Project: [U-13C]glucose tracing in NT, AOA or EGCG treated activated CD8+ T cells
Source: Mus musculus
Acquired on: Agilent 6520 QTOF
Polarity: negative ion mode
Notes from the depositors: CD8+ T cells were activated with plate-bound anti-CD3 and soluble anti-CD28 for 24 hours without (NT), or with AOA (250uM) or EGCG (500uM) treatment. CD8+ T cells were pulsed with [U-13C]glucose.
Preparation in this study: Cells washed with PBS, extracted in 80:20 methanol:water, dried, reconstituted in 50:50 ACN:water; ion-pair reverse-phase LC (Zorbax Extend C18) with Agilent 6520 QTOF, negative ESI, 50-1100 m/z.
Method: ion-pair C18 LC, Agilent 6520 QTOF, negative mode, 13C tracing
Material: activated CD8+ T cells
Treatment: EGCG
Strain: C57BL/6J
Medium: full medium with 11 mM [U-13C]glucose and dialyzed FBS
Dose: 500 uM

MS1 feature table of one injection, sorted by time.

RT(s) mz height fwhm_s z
4 180.991 1.1e3 3 -
5 341.003 1.3e3 3 -
5 315.002 1.1e3 2 -
6 355.010 1.3e3 2 -
6 307.002 1.2e3 2 -
6 361.003 1.2e3 7 -
7 301.004 1.1e3 2 -
7 391.000 1.3e3 23 -
7 323.004 1.6e3 6 -
9 269.001 1.3e3 2 -
9 194.990 2.4e3 7 -
9 378.998 1.2e3 5 -
9 259.002 1.9e3 3 -
10 180.988 1.5e3 8 -
10 291.002 1.5e3 3 -
10 339.002 1.3e3 13 -
10 278.996 1.2e3 5 -
10 264.995 1.6e3 11 -
10 405.006 1.3e3 20 -
10 358.999 1.2e3 25 -
10 337.005 1.2e3 3 -
10 351.004 1.2e3 5 -
11 305.008 1.3e3 10 -
11 307.002 1.2e3 8 -
11 323.008 1.5e3 7 -
11 252.997 1.2e3 3 -
11 357.003 1.3e3 6 -
12 244.996 1.7e3 2 -
12 276.996 1.6e3 3 -
12 318.999 1.2e3 5 -
13 305.003 1.2e3 2 -
13 351.000 1.1e3 7 -
14 194.991 2.4e3 42 -
14 330.998 1.2e3 7 -
15 301.004 1.5e3 4 -
15 268.996 1.3e3 15 -
15 325.002 1.2e3 9 -
15 247.000 1.6e3 17 -
15 423.006 1.1e3 6 -
16 360.999 1.5e3 22 -
16 180.990 1.3e3 9 -
16 251.002 1.1e3 2 -
16 355.008 1.5e3 10 -
16 273.011 1.3e3 12 -
16 339.004 1.2e3 2 -
16 319.004 1.2e3 5 -
17 218.991 1.2e3 16 -
18 393.001 1.2e3 11 -
18 325.004 1.2e3 4 -
18 306.999 1.1e3 2 -
18 337.011 1.1e3 6 -
18 375.005 1.2e3 4 -
19 170.943 1.6e3 15 -
20 453.007 1.1e3 19 -
20 278.989 1.1e3 2 -
20 337.005 1.1e3 1 -
20 280.998 1.1e3 12 -
21 350.999 1.2e3 7 -
21 228.996 1.2e3 11 -
21 308.999 1.5e3 12 -
22 325.000 1.2e3 4 -
22 423.000 1.2e3 2 -
22 326.999 1.1e3 1 -
22 375.003 1.2e3 5 -
22 343.002 1.6e3 18 -
22 180.989 1.2e3 11 -
23 244.993 1.8e3 10 -
23 349.000 1.1e3 2 -
23 357.002 1.2e3 13 -
23 455.005 1.1e3 12 -
24 259.000 1.9e3 40 -
24 373.003 1.4e3 10 -
24 393.003 1.2e3 10 -
24 321.007 1.2e3 1 -
24 273.008 1.1e3 3 -
24 323.005 1.4e3 9 -
24 437.008 1.3e3 15 -
24 264.996 1.5e3 19 -
24 379.001 1.2e3 5 -
25 307.002 1.2e3 9 -
25 345.001 1.2e3 18 -
26 223.009 1.1e3 8 -
26 291.005 1.8e3 18 -
27 130.993 1.7e3 13 -
27 341.000 1.6e3 2 -
27 273.012 1.3e3 20 -
27 356.998 1.2e3 4 -
27 296.987 2.8e3 28 -
28 351.006 1.1e3 5 -
28 226.992 2.7e3 24 -
28 374.997 1.2e3 3 -
28 287.001 1.1e3 3 -
29 339.004 1.4e3 13 -
29 324.999 1.4e3 6 -
29 276.995 1.7e3 17 -
29 280.996 1.1e3 4 -
30 355.008 1.5e3 17 -
30 96.968 1.1e3 17 -
30 361.000 1.5e3 9 -
30 244.995 1.6e3 11 -
30 162.990 1.2e3 5 -
31 218.992 1.2e3 4 -
31 373.007 1.3e3 3 -
31 247.000 1.2e3 3 -
32 162.990 1.1e3 12 -
32 323.006 1.5e3 9 -
33 276.996 1.3e3 1 -
33 351.005 1.2e3 3 -
33 130.993 1.8e3 23 -
33 294.996 1.2e3 6 -
33 309.000 1.4e3 21 -
34 405.008 1.2e3 25 -
34 392.999 1.2e3 2 -
34 373.003 1.4e3 3 -
35 341.002 1.5e3 26 -
35 218.993 1.2e3 4 -
35 325.003 1.1e3 4 -
35 357.003 1.2e3 11 -
35 246.996 1.2e3 4 -
35 423.003 1.2e3 23 -
35 374.998 1.1e3 2 -
36 391.002 1.2e3 7 -
36 337.008 1.2e3 12 -
36 264.994 1.3e3 2 -
36 360.996 1.1e3 2 -
36 180.990 1.1e3 5 -
37 305.007 1.1e3 3 -
37 324.999 1.2e3 3 -
37 244.992 1.6e3 6 -
37 417.008 1.1e3 6 -
37 280.999 1.1e3 5 -
38 269.000 1.1e3 6 -
38 278.993 1.2e3 2 -
38 300.998 1.1e3 2 -
38 373.001 1.6e3 5 -
38 306.999 1.2e3 7 -
39 343.002 1.4e3 14 -
40 357.002 1.2e3 6 -
40 180.986 1.1e3 2 -
40 291.006 1.6e3 12 -
40 264.995 1.3e3 6 -
41 391.000 1.1e3 12 -
41 246.999 1.3e3 11 -
42 327.001 1.1e3 2 -
42 351.001 1.2e3 12 -
42 100.960 2.7e3 55 -
42 96.968 1.3e3 29 -
42 223.010 1.3e3 9 -
42 229.001 1.3e3 3 -
43 276.996 1.5e3 17 -
43 301.002 1.2e3 9 -
43 381.003 1.2e3 7 -
43 387.011 1.1e3 11 -
43 244.992 1.5e3 8 -
43 375.002 1.3e3 14 -
43 373.006 1.2e3 2 -
43 226.993 2.8e3 2 -
43 307.003 1.2e3 15 -
44 361.000 1.2e3 13 -
44 241.004 1.4e3 2 -
44 393.002 1.2e3 13 -
45 338.999 1.1e3 5 -
45 291.003 1.2e3 2 -
46 180.988 1.2e3 4 -
46 176.998 2.0e3 26 -
46 342.999 1.3e3 3 -
46 325.000 1.2e3 6 -
46 323.003 1.4e3 3 -
46 343.003 1.3e3 6 -
47 355.008 1.4e3 12 -
47 130.995 1.3e3 2 -
47 323.008 1.2e3 6 -
47 321.004 1.1e3 6 -
47 373.003 1.3e3 9 -
48 226.991 2.5e3 8 -
48 385.005 1.1e3 4 -
49 269.000 1.1e3 2 -
51 218.992 1.1e3 9 -
51 226.988 1.9e3 2 -
54 246.996 1.2e3 3 -
55 341.001 1.2e3 2 -
57 226.988 1.8e3 6 -
58 228.995 1.1e3 2 -
59 264.991 1.1e3 2 -
59 223.007 1.1e3 3 -
59 241.007 1.2e3 3 -
59 375.006 1.1e3 10 -
60 291.004 1.3e3 12 -
61 308.999 1.4e3 17 -
61 259.001 1.3e3 6 -
61 246.997 1.2e3 5 -
61 357.002 1.3e3 15 -
61 244.999 1.2e3 7 -
61 321.003 1.1e3 3 -
61 337.008 1.2e3 7 -
62 226.986 2.0e3 2 -
62 360.997 1.4e3 3 -
63 264.995 1.4e3 19 -
63 323.003 1.3e3 3 -
63 194.995 1.1e3 9 -
